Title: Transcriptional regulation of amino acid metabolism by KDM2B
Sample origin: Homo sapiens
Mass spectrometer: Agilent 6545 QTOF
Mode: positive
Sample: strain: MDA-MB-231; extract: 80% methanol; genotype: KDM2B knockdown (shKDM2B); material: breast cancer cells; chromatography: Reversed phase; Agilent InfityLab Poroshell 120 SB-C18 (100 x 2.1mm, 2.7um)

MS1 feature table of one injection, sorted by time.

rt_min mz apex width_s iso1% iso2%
17.12 590.4249 3.2e5 9 - -
17.12 634.4511 2.8e5 7 - -
17.12 296.2765 2.2e5 3 - -
17.12 475.4737 1.9e5 6 - -
17.12 628.4667 1.9e5 7 - -
17.13 502.3160 8.2e5 4 - -
17.13 533.4632 4.6e5 24 - -
17.13 708.5957 3.3e5 13 - -
17.13 592.4359 3.2e5 5 - -
17.13 837.7822 2.1e5 5 - -
17.13 1082.7066 1.8e5 5 - -
17.14 425.3798 7.6e5 38 - -
17.14 544.4641 3.0e5 9 - -
17.14 303.2523 2.9e5 3 - -
17.14 568.3468 2.6e5 7 - -
17.14 774.2512 2.2e5 7 - -
17.15 373.3760 5.0e5 22 - -
17.15 619.4591 2.0e5 6 - -
17.16 468.4587 3.6e5 21 - -
17.16 269.2258 3.4e5 18 - -
17.16 205.1614 2.9e5 4 - -
17.16 525.3247 2.8e5 14 - -
17.16 188.1281 2.0e5 6 - -
17.17 379.2372 1.2e6 4 - -
17.17 250.0858 4.1e5 4 - -
17.17 678.4758 3.1e5 6 - -
17.17 336.3096 2.1e5 7 - -
17.17 278.1590 1.9e5 8 - -
17.17 642.4830 1.6e5 5 - -
17.18 581.4605 3.5e5 19 - -
17.18 709.5973 3.0e5 4 - -
17.18 501.4874 2.9e5 18 - -
17.18 169.0855 2.6e5 10 - -
17.18 503.4291 2.5e5 16 - -
17.18 237.0780 1.6e5 6 - -
17.19 373.3665 4.8e5 13 - -
17.19 185.1645 3.0e5 17 - -
17.19 318.1903 1.9e5 14 - -
17.19 133.9597 1.7e5 18 - -
17.20 511.4716 5.8e5 8 - -
